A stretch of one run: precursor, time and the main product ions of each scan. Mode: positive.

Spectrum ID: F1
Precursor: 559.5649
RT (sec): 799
# mass/charge	rel_int
559.566	999
173.090	76
211.118	54
385.234	54
191.121	52
557.322	52
197.153	52
165.105	51
324.194	49
326.200	46
557.502	46
441.197	45
117.097	45
476.190	45
282.055	42
261.155	40
460.401	39
155.120	36
110.072	36
257.075	35
311.173	35
350.082	35
189.145	34
522.304	34
$$$$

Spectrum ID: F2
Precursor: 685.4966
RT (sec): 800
# mass/charge	rel_int
685.498	999
609.458	22
553.386	18
496.312	17
497.321	15
665.527	11
552.380	11
608.442	8
495.312	7
610.456	5
$$$$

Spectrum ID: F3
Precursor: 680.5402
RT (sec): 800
# mass/charge	rel_int
495.310	999
551.377	990
607.445	741
663.511	430
552.381	374
496.313	357
608.446	326
439.244	226
664.515	196
665.523	63
497.316	61
609.450	61
553.385	56
440.241	51
$$$$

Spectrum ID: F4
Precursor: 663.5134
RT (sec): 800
# mass/charge	rel_int
495.311	999
551.376	715
607.445	321
496.311	269
439.243	268
552.380	246
440.246	112
608.452	109
663.512	81
383.173	60
497.312	59
553.379	54
609.445	44
$$$$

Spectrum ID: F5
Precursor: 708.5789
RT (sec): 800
# mass/charge	rel_int
551.377	999
607.444	893
495.310	834
663.514	651
608.450	538
664.521	395
552.379	358
496.314	282
553.381	140
439.241	127
609.456	117
665.526	70
383.171	65
497.316	57
440.242	55
$$$$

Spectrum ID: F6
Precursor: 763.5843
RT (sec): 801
# mass/charge	rel_int
101.080	999
102.136	544
102.100	234
102.082	121
225.064	83
608.460	68
98.066	63
98.077	60
289.094	58
297.308	53
417.334	52
435.111	52
251.056	51
270.001	51
343.058	51
495.304	50
553.384	48
238.136	47
708.513	47
97.978	45
223.071	45
447.210	45
486.215	44
131.014	43
224.089	43
467.310	43
620.347	43
746.226	43
373.268	42
327.122	41
761.333	41
183.087	41
197.098	41
418.327	41
$$$$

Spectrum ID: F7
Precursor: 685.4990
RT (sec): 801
# mass/charge	rel_int
685.498	999
553.385	23
609.447	21
496.318	18
497.317	17
552.385	16
608.463	11
665.536	9
666.529	7
610.460	5
$$$$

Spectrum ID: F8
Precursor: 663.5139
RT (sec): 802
# mass/charge	rel_int
495.312	999
551.380	643
439.243	332
607.449	279
496.314	202
552.383	168
608.449	142
440.249	102
383.174	91
663.514	89
497.322	53
553.382	43
$$$$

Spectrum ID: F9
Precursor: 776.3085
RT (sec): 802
# mass/charge	rel_int
355.100	999
371.134	620
299.087	391
356.103	300
223.083	288
429.129	286
445.166	281
359.057	261
372.140	220
430.129	195
297.113	166
285.035	156
357.104	155
300.091	128
431.122	125
373.129	124
341.046	122
415.074	102
281.072	92
503.156	92
446.166	90
224.086	90
225.071	87
447.159	85
663.509	85
374.131	84
360.069	79
197.105	71
432.128	68
504.151	62
774.634	57
156.062	55
298.111	53
357.070	49
115.097	48
361.050	44
$$$$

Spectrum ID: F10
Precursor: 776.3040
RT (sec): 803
# mass/charge	rel_int
355.101	999
299.091	597
359.061	374
356.104	358
223.085	352
429.125	294
371.133	234
285.037	217
373.114	199
167.068	197
225.063	182
357.100	181
303.047	175
300.082	161
360.059	151
372.137	144
297.112	131
301.086	110
430.126	97
551.388	91
341.052	89
267.028	89
281.079	86
268.999	84
287.034	82
286.030	80
415.073	76
224.088	76
226.067	69
445.169	69
149.055	67
342.044	64
607.448	63
197.096	60
298.114	60
447.155	56
$$$$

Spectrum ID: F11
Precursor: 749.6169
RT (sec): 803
# mass/charge	rel_int
749.620	999
551.366	166
495.312	146
197.101	113
233.197	89
663.495	85
686.524	75
685.483	72
272.175	69
351.216	63
294.245	61
747.435	60
658.303	59
436.196	59
607.462	59
687.508	58
553.448	55
496.304	54
686.484	53
611.558	53
137.146	51
373.167	51
204.195	50
175.152	50
251.086	47
729.105	47
349.339	46
354.966	45
166.044	45
145.098	44
342.271	44
635.593	44
139.078	43
328.030	43
337.263	42
191.100	42
$$$$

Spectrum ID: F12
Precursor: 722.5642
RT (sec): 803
# mass/charge	rel_int
685.499	999
607.450	634
495.310	581
551.376	576
663.521	415
664.519	220
552.380	176
439.236	159
608.447	155
686.518	121
496.309	102
553.374	83
665.530	71
440.216	57
384.197	50
237.132	48
663.074	47
685.396	47
440.245	44
289.199	43
396.337	42
719.483	42
441.212	42
585.905	41
609.455	41
632.484	41
$$$$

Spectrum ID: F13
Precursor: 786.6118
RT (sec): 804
# mass/charge	rel_int
124.098	999
783.253	213
125.089	200
784.263	176
123.102	96
495.305	76
757.058	67
552.376	63
607.443	59
356.096	58
551.348	58
665.517	57
663.506	54
127.087	53
492.348	53
608.446	52
203.055	51
763.869	50
401.177	48
301.239	48
593.463	47
122.111	45
757.500	45
449.134	45
155.096	44
450.135	44
175.149	42
652.223	42
663.543	42
$$$$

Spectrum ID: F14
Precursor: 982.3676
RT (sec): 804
# mass/charge	rel_int
299.088	999
239.115	831
359.062	636
355.106	597
430.135	562
429.133	490
225.065	376
167.070	354
431.127	290
281.079	265
503.159	259
301.086	222
361.064	211
356.104	202
300.085	200
360.071	195
504.157	183
240.117	170
506.162	165
282.082	165
149.055	163
357.105	162
415.074	157
505.156	154
341.047	148
345.009	147
416.079	143
221.099	133
242.120	127
241.118	126
419.040	121
285.031	119
432.138	115
295.137	112
301.114	102
342.040	95
$$$$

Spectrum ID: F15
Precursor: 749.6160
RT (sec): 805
# mass/charge	rel_int
749.620	999
685.507	128
197.100	108
746.629	106
495.308	88
140.055	79
222.104	73
551.387	73
289.152	73
190.120	71
161.028	69
686.516	69
663.522	69
249.062	67
233.192	66
161.103	63
315.310	63
688.510	61
747.623	57
145.087	56
153.065	55
435.099	55
253.174	54
261.129	54
453.332	54
117.104	53
198.098	53
342.099	52
407.239	52
414.314	52
217.141	51
437.196	51
189.175	50
237.125	50
393.225	50
195.115	50
$$$$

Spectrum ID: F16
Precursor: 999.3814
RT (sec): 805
# mass/charge	rel_int
355.101	999
429.126	542
299.088	429
359.063	400
371.136	296
357.100	286
356.104	268
372.134	241
223.084	226
445.160	218
373.114	138
360.062	126
503.154	107
167.068	104
431.119	102
225.066	101
430.128	95
300.094	90
297.104	90
285.036	81
361.060	78
505.150	73
341.047	67
416.077	64
239.110	63
446.165	62
374.122	61
303.051	60
355.042	56
227.061	53
358.107	53
415.064	48
447.164	47
429.073	46
281.073	44
504.156	44
$$$$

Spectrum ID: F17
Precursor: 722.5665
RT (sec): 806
# mass/charge	rel_int
685.498	999
607.442	629
551.377	548
495.310	404
663.510	295
552.390	279
496.313	277
664.519	199
608.449	144
440.247	117
686.499	109
609.458	83
467.346	66
439.236	65
95.094	64
491.280	59
175.045	58
351.078	58
495.391	58
703.517	57
720.447	57
121.114	55
553.374	54
232.179	54
479.332	52
525.272	52
479.158	51
237.008	50
535.098	49
359.254	48
383.177	48
449.031	46
181.095	45
496.264	45
665.220	45
388.370	44
$$$$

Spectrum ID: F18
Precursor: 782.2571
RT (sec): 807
# mass/charge	rel_int
782.263	999
355.102	718
357.095	681
299.093	498
124.095	426
358.095	411
361.059	369
356.102	365
300.095	308
287.037	282
360.057	273
223.086	261
301.083	244
359.072	220
167.066	187
373.126	187
225.061	180
362.059	170
409.233	168
224.084	160
432.116	132
285.033	127
341.055	115
372.129	112
286.036	110
551.378	101
763.584	101
433.118	99
371.136	97
303.043	97
121.086	90
301.139	90
305.040	86
429.125	84
343.064	82
410.232	82
$$$$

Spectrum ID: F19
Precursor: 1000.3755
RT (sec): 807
# mass/charge	rel_int
355.100	999
371.135	489
359.061	451
429.127	395
299.091	376
445.163	357
357.095	326
356.096	311
373.121	274
372.133	268
167.069	235
223.081	213
358.103	164
360.055	158
285.039	155
446.156	135
447.158	129
503.149	126
300.089	125
430.136	117
225.069	93
374.112	87
431.128	83
345.008	81
301.086	74
505.163	74
267.018	64
239.116	63
326.992	60
224.080	58
297.109	55
361.058	54
286.028	52
341.219	52
343.032	52
147.075	48
$$$$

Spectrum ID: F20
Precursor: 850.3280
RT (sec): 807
# mass/charge	rel_int
355.100	999
371.133	522
356.103	487
359.056	455
429.125	397
373.128	352
223.081	318
357.094	258
299.085	247
285.038	245
430.132	212
360.054	205
372.134	196
224.083	194
445.157	194
167.067	191
225.063	161
149.059	159
267.025	123
446.149	120
374.114	116
239.109	113
297.109	99
268.999	94
188.131	88
226.052	87
303.057	85
286.039	83
187.116	77
298.103	77
342.037	72
190.102	72
341.040	72
281.071	71
448.165	67
641.511	65
$$$$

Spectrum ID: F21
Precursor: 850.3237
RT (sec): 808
# mass/charge	rel_int
355.106	999
356.100	352
359.064	338
371.133	294
223.084	236
429.127	230
299.091	224
373.130	204
357.103	192
360.073	176
430.130	137
431.131	135
285.035	130
297.112	129
445.162	117
167.072	95
341.044	92
415.068	86
447.151	83
361.050	82
303.124	81
303.048	80
281.079	77
225.063	77
341.009	74
301.089	71
783.612	66
374.126	63
372.140	63
239.127	59
123.050	55
251.152	53
127.090	49
192.105	49
419.005	49
429.092	49
$$$$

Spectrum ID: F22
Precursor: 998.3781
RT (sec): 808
# mass/charge	rel_int
355.101	999
371.135	604
429.131	549
299.090	481
359.065	449
356.108	305
223.089	301
430.123	270
445.158	204
360.058	199
357.107	191
372.134	183
415.080	176
297.115	150
285.032	135
239.117	132
373.130	122
431.136	121
167.072	120
446.152	119
361.052	116
281.078	108
341.047	108
503.155	105
447.144	82
374.146	76
358.103	74
224.089	67
298.120	66
432.127	61
226.064	59
343.047	56
527.076	56
313.141	55
267.027	54
371.203	52
$$$$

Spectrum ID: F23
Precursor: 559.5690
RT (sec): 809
# mass/charge	rel_int
559.567	999
300.248	96
557.540	95
253.137	89
312.160	86
500.265	84
299.215	80
237.141	78
125.068	76
500.162	67
111.053	66
165.104	62
226.057	62
352.166	62
365.195	62
225.082	61
275.169	61
368.213	61
212.996	58
275.228	58
475.327	58
215.136	56
190.110	55
229.094	55
328.217	55
196.123	55
295.218	54
249.182	52
477.322	51
260.045	50
$$$$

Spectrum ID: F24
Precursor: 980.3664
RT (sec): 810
# mass/charge	rel_int
299.088	999
429.126	713
355.101	611
239.120	560
359.063	526
167.069	466
503.154	410
356.105	374
225.065	304
415.078	236
221.109	225
431.124	213
281.079	209
149.056	198
240.117	171
301.085	161
360.064	151
416.083	141
430.121	139
357.102	136
300.090	126
504.152	122
295.129	118
297.125	99
286.039	97
361.058	97
227.043	93
241.115	91
507.170	89
432.134	87
505.148	81
373.113	69
413.085	67
345.015	66
207.055	66
420.020	65
$$$$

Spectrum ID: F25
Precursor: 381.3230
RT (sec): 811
# mass/charge	rel_int
381.323	999
336.257	437
291.202	248
234.140	237
209.093	144
225.182	108
112.084	107
180.125	85
292.199	81
293.210	72
279.197	68
206.135	65
166.105	61
221.126	57
114.105	56
206.089	55
237.158	55
134.129	54
195.128	54
273.189	54
178.107	54
264.202	54
111.127	52
295.188	52
324.240	52
269.071	51
306.249	49
182.126	49
235.175	46
249.133	46
179.095	45
222.140	45
334.225	45
227.097	43
179.074	42
267.115	42
$$$$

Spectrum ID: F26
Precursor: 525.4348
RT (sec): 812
# mass/charge	rel_int
299.224	999
525.441	171
300.222	166
271.190	135
522.646	86
523.651	58
247.129	56
464.163	49
203.049	48
523.279	44
175.017	43
223.112	42
203.073	41
$$$$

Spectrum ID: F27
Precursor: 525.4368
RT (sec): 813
# mass/charge	rel_int
299.223	999
300.225	184
271.184	124
525.442	102
121.110	61
523.656	49
301.233	47
289.214	44
$$$$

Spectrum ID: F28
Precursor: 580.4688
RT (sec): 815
# mass/charge	rel_int
580.469	999
299.218	460
380.273	195
525.421	167
525.463	143
271.191	122
378.013	101
324.333	97
296.275	94
237.122	85
180.121	84
233.131	81
296.345	80
311.286	80
542.417	80
229.206	79
315.185	77
381.292	77
300.234	75
195.115	70
489.240	69
281.208	68
443.238	68
282.301	65
127.051	64
319.259	64
401.373	64
187.043	63
304.121	63
238.133	61
351.061	61
287.091	61
280.290	60
246.977	59
95.988	57
388.228	57
$$$$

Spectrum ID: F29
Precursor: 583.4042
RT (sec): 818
# mass/charge	rel_int
299.222	999
525.438	366
580.470	257
311.286	163
581.475	125
271.190	93
300.223	86
181.063	83
380.280	72
219.234	69
307.178	55
547.533	52
320.112	51
461.243	49
322.269	49
579.430	48
429.273	46
255.180	43
457.331	43
527.468	43
299.336	42
240.059	42
525.319	41
$$$$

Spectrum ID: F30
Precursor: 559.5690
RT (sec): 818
# mass/charge	rel_int
559.569	999
299.223	977
273.201	317
525.433	302
300.224	173
209.205	144
237.132	117
340.282	114
271.191	112
173.100	105
175.153	98
513.354	95
121.107	89
237.163	86
209.128	81
95.054	77
173.146	73
322.290	70
413.220	70
326.251	69
125.110	68
145.104	59
219.226	57
291.147	57
97.070	56
459.294	53
426.205	52
515.368	52
322.251	51
191.083	50
388.203	50
$$$$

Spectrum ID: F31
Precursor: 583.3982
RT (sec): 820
# mass/charge	rel_int
299.224	999
311.294	420
525.433	404
380.282	127
526.452	120
282.308	112
581.485	111
300.221	104
299.181	94
580.502	84
205.108	65
282.333	65
353.190	65
580.450	63
121.107	61
318.060	59
313.267	58
107.095	58
239.122	57
355.345	57
209.208	56
340.200	53
449.418	52
581.370	51
150.118	51
320.257	49
144.061	48
233.101	46
283.280	46
271.191	46
311.265	45
331.190	45
563.320	45
312.295	44
182.208	43
223.114	43
$$$$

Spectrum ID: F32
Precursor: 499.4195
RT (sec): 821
# mass/charge	rel_int
273.206	999
271.187	133
274.207	114
123.055	69
259.190	61
275.207	56
109.110	55
209.212	51
166.071	50
369.115	50
234.853	48
162.154	46
366.193	44
497.287	42
$$$$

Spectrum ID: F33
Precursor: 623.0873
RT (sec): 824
# mass/charge	rel_int
623.086	999
540.055	674
456.032	226
331.980	206
540.011	203
478.040	196
414.018	162
558.073	162
476.036	145
394.000	105
499.405	89
541.076	85
274.223	76
112.094	74
417.004	72
170.013	66
351.993	65
237.192	62
511.203	60
621.365	60
311.985	59
180.056	59
213.066	58
215.003	58
309.146	57
121.060	56
233.044	56
619.484	56
357.007	55
478.000	55
245.062	53
307.250	53
621.438	53
235.130	52
340.151	52
416.005	52
$$$$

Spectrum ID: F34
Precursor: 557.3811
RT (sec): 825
# mass/charge	rel_int
273.205	999
499.418	459
225.066	135
500.421	133
271.190	115
274.208	105
361.215	83
184.127	80
114.056	76
223.088	76
522.362	73
132.998	72
162.036	72
501.297	71
308.180	71
389.144	71
278.162	70
309.176	67
149.137	65
270.009	65
254.017	64
514.482	64
272.195	63
162.062	60
265.151	60
501.428	60
96.053	59
233.055	59
309.134	59
358.170	57
224.106	56
328.111	56
274.243	54
195.063	53
337.088	53
499.373	52
$$$$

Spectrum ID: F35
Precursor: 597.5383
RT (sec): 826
# mass/charge	rel_int
597.539	999
251.147	73
275.115	70
273.215	67
235.067	59
155.894	55
179.082	55
595.545	54
121.073	54
311.343	54
183.220	52
285.103	51
123.054	49
177.040	48
354.198	48
173.100	47
399.264	47
420.175	47
482.218	46
595.288	46
581.078	45
269.108	44
537.293	44
523.021	43
306.183	42
279.139	41
309.194	41
310.327	41
489.508	41
135.049	40
300.233	40
481.178	40
353.208	39
374.128	39
294.990	39
447.211	39
$$$$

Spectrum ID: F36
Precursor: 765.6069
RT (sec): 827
# mass/charge	rel_int
765.617	999
101.081	165
102.100	106
132.997	91
195.109	89
309.040	88
217.085	85
197.094	81
217.121	78
587.516	77
187.006	77
763.629	75
728.567	74
763.098	74
763.433	73
423.169	72
679.361	69
647.294	68
205.173	67
517.368	65
499.415	64
566.165	64
175.123	63
279.142	62
707.268	62
273.211	61
566.540	61
157.005	59
235.146	59
441.166	59
749.276	58
315.081	57
421.275	57
738.483	57
177.030	56
391.099	56
$$$$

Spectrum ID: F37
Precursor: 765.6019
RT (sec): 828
# mass/charge	rel_int
765.611	999
763.592	64
443.364	47
587.018	45
319.147	44
499.415	44
193.212	42
223.075	42
283.119	42
763.527	42
762.497	41
251.151	40
715.606	39
485.332	38
454.374	38
334.232	37
147.018	37
284.324	36
333.231	36
347.029	36
207.093	36
309.096	36
393.256	36
499.373	35
175.159	34
232.156	34
261.052	34
287.182	34
441.271	34
563.079	34
203.160	33
243.309	33
411.096	33
721.461	33
263.065	33
641.165	33
$$$$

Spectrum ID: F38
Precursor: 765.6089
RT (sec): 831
# mass/charge	rel_int
765.612	999
102.139	47
151.085	45
209.097	45
499.403	38
566.056	38
728.265	38
547.326	37
255.040	36
167.114	34
484.149	34
500.516	34
599.594	34
762.509	33
214.969	31
265.135	30
587.603	30
762.652	30
763.575	30
763.653	30
421.009	29
518.706	29
179.085	29
304.104	29
321.060	29
385.306	29
194.160	28
369.051	28
655.066	28
747.633	27
365.157	27
420.307	27
291.171	26
514.466	26
579.434	26
697.666	26
$$$$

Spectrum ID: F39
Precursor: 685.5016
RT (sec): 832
# mass/charge	rel_int
685.503	999
179.088	146
523.519	112
120.974	100
417.426	83
163.110	77
172.061	76
123.131	75
683.669	75
111.108	71
321.156	70
165.115	69
510.019	69
559.551	69
524.544	68
319.152	66
226.062	65
173.002	65
613.604	64
211.224	63
225.039	63
139.161	62
401.341	61
531.382	61
248.019	60
405.168	59
207.072	58
251.141	58
257.154	58
293.190	58
390.201	57
643.216	57
251.064	56
279.173	55
564.307	55
682.345	55
$$$$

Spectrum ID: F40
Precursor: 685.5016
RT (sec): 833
# mass/charge	rel_int
685.495	999
535.324	74
682.340	74
193.127	65
357.092	64
254.025	64
299.087	63
294.197	56
138.990	56
371.251	55
271.188	54
299.215	54
213.068	53
643.465	53
314.132	52
683.520	52
341.050	51
164.102	50
354.023	50
181.145	47
407.291	47
237.130	46
360.072	46
479.024	46
246.097	45
480.302	45
381.229	44
313.110	44
511.210	44
231.080	43
679.404	43
295.208	43
361.163	43
249.148	42
285.009	41
295.249	41
$$$$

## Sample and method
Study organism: Colostethus panamansis
Acquired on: maXis
Setting: dorsal skin
Extract: ethyl acetate
Medium: R2A broth
Data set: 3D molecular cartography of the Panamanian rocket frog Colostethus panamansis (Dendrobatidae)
